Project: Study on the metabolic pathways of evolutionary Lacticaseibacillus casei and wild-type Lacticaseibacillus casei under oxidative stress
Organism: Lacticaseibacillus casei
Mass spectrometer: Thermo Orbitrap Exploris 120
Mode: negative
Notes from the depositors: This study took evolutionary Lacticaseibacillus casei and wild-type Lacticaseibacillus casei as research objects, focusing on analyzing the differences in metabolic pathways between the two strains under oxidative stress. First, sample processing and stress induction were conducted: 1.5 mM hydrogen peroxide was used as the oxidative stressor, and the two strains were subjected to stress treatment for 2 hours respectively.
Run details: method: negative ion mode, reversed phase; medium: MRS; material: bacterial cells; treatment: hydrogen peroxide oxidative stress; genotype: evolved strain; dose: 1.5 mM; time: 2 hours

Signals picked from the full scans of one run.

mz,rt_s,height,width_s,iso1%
187.1088,66,3.5e6,2,10
400.1835,66,2.0e6,3,18
258.1822,66,1.9e6,2,-
350.0755,66,1.6e6,2,-
513.1952,66,1.0e6,3,21
357.1413,66,9.5e5,2,-
386.1680,66,7.9e5,2,-
379.1722,66,7.1e5,5,-
336.1232,66,5.2e5,2,-
474.1841,66,4.7e5,5,-
586.1699,66,4.5e5,1,-
453.0756,66,4.4e5,2,-
370.1248,66,4.4e5,2,-
673.2032,66,4.2e5,2,-
385.1361,66,2.4e6,2,-
585.2875,66,2.1e6,1,27
420.2348,66,2.1e6,2,19
390.1182,66,2.1e6,2,15
329.0924,66,1.9e6,2,21
288.1565,66,1.7e6,2,-
91.0036,66,1.6e6,25,-
472.2037,66,1.4e6,2,-
629.2539,66,1.2e6,3,32
238.0722,66,1.1e6,3,-
355.1619,66,1.0e6,2,-
421.1458,66,8.9e5,2,-
374.1564,66,8.9e5,2,-
261.1092,66,7.9e5,2,-
655.1984,66,7.7e5,2,-
339.0597,66,7.6e5,2,-
421.1827,66,6.5e5,2,-
604.1406,66,4.7e5,2,-
274.1408,67,3.2e6,2,16
309.1094,67,2.8e6,2,21
412.1126,67,2.6e6,2,16
73.0294,67,1.8e6,1,-
343.1620,67,1.6e6,3,-
276.0176,67,1.3e6,3,20
597.2639,67,7.5e5,5,-
416.1786,67,6.6e5,3,-
534.2303,67,6.6e5,1,-
370.1729,67,2.5e6,4,18
318.0610,67,2.1e6,2,-
524.1747,67,2.0e6,2,22
426.1629,67,1.9e6,2,-
412.1836,67,1.8e6,3,19
456.1848,67,1.8e6,1,-
380.0620,67,1.5e6,2,-
372.1170,67,1.5e6,2,-
411.1270,67,1.3e6,2,-
353.1564,67,1.3e6,2,-
611.1807,67,1.0e6,1,-
115.0036,67,8.1e5,3,-
645.1432,67,8.0e5,2,-
601.1530,67,7.4e5,1,-
116.0717,67,6.2e5,3,-
328.0899,67,6.1e5,2,-
320.0581,67,6.1e5,2,-
565.1763,67,6.1e5,1,-
663.1454,67,5.8e5,1,-
744.2992,67,5.2e5,3,-
466.2406,67,4.9e5,1,-
415.1829,67,4.8e5,1,-
84.0090,67,4.7e5,7,-
622.2761,67,4.7e5,1,-
585.7137,67,4.3e5,2,96
509.1636,67,1.6e6,2,26
231.1350,67,1.5e6,2,-
380.0512,67,1.3e6,2,-
701.2736,67,1.0e6,3,-
630.1309,67,9.6e5,2,-
375.0255,67,9.4e5,3,-
596.1708,67,7.4e5,2,-
260.1251,67,6.7e5,3,-
302.1719,67,5.9e5,2,-
416.2511,67,4.4e5,2,-
217.1193,67,3.1e6,2,12
441.1737,67,2.9e6,2,17
175.0248,67,2.3e6,2,-
639.3217,67,2.1e6,2,24
559.2370,67,1.8e6,2,-
648.1364,67,1.3e6,1,-
260.0234,67,9.5e5,4,-
302.0331,67,8.3e5,2,-
460.1503,67,6.7e5,2,-
420.1984,67,5.8e5,5,-
335.0611,67,5.7e5,3,-
843.3131,67,5.1e5,3,-
357.0684,67,4.6e5,2,-
99.0087,68,3.7e6,3,-
668.1915,68,2.5e6,2,29
365.0400,68,2.0e6,2,-
335.1460,68,1.6e6,2,26
586.1420,68,1.4e6,2,22
493.2513,68,1.2e6,2,-
818.2453,68,8.5e5,1,-
112.9993,68,8.2e5,49,-
360.1411,68,8.1e5,2,-
297.0827,68,6.5e5,3,-
683.1994,68,6.1e5,1,-
135.0323,68,5.4e5,2,-
573.1282,68,5.4e5,1,-
742.1913,68,5.3e5,1,-
709.2518,68,5.2e5,2,-
744.8000,68,5.2e5,3,-
345.0935,68,5.2e5,2,-
828.3019,68,4.9e5,2,-
270.1459,68,4.4e5,2,-
653.1809,68,3.6e6,1,27
365.0524,68,2.9e6,2,14
396.1161,68,2.0e6,2,22
633.1254,68,1.8e6,2,24
415.1104,68,1.7e6,2,15
571.1312,68,1.7e6,1,-
337.0441,68,1.7e6,5,-
357.1049,68,1.5e6,3,20
586.2474,68,1.1e6,3,-
273.0727,68,1.1e6,3,-
485.2001,68,1.0e6,3,27
803.2354,68,1.0e6,1,-
142.0509,68,8.6e5,3,-
214.9962,68,7.3e5,2,-
334.0811,68,7.0e5,2,-
374.1204,68,4.6e5,3,-
257.0279,68,2.0e6,2,-
246.0619,68,1.9e6,3,-
415.1470,68,1.2e6,2,-
542.2223,68,9.5e5,5,27
174.0771,68,8.0e5,3,-
407.0820,68,6.6e5,2,-
447.1366,68,6.6e5,3,-
228.0514,68,6.0e5,2,-
613.2590,68,5.7e5,3,-
467.1532,69,1.4e6,2,25
187.0247,69,1.3e6,4,-
227.0672,69,1.2e6,3,-
216.9441,69,6.8e5,3,-
512.2105,69,6.5e5,1,-
288.9651,69,6.0e5,2,-
256.0938,69,3.0e6,2,-
345.1776,69,2.0e6,2,15
218.0669,69,1.6e6,4,-
317.0990,69,1.5e6,3,-
372.1041,69,9.6e5,3,-
398.1316,69,6.4e5,1,-
460.1687,69,5.5e5,3,-
959.3782,69,5.2e5,2,-
570.2527,69,4.7e5,5,-
235.0723,69,3.3e6,3,12
560.2202,69,2.7e6,3,27
780.2841,69,1.1e6,2,43
89.0211,69,9.8e5,8,-
315.1673,69,9.7e5,3,-
345.1412,69,6.6e5,6,-
283.0688,69,5.5e5,2,-
362.1462,69,5.3e5,3,-
440.1774,69,4.5e5,4,-
88.0404,69,1.0e6,2,-
524.2465,69,7.3e5,3,-
297.0493,69,6.5e5,3,-
601.2107,69,5.8e5,2,-
537.2776,69,4.9e5,2,-
275.0707,69,4.5e5,3,-
538.2609,70,7.9e5,2,-
403.1291,70,6.8e5,3,34
98.9558,70,6.8e5,16,-
315.2037,70,6.2e5,3,-
537.0784,70,5.0e5,1,-
390.1175,70,3.4e6,3,13
492.2198,70,3.3e6,2,20
472.2036,70,1.9e6,3,26
252.1465,70,1.2e6,3,18
103.0400,70,1.1e6,3,-
392.0646,70,9.7e5,4,-
453.2101,70,9.7e5,2,27
213.0880,70,8.0e5,2,-
526.2995,70,7.9e5,3,34
298.1521,70,5.8e5,2,-
551.2929,70,4.8e5,2,-
237.0880,70,3.1e6,2,13
390.1058,70,2.0e6,2,16
288.1564,70,9.9e5,3,-
382.1355,70,9.3e5,4,-
421.1826,70,7.7e5,3,-
399.1519,70,7.0e5,2,-
616.2458,70,6.5e5,4,38
530.2357,70,5.8e5,2,52
594.2990,70,4.9e5,2,-
607.2696,70,4.2e5,1,-
298.0696,71,1.3e6,4,-
232.1191,71,9.3e5,5,-
89.0207,71,9.0e5,4,-
680.3484,71,8.6e5,3,39
191.0561,71,6.8e5,3,-
274.1300,71,6.2e5,3,-
712.2907,71,5.7e5,3,53
214.1085,71,5.4e5,4,-
270.1093,71,4.2e5,3,-
258.1459,71,2.5e6,3,21
244.1191,71,2.0e6,3,13
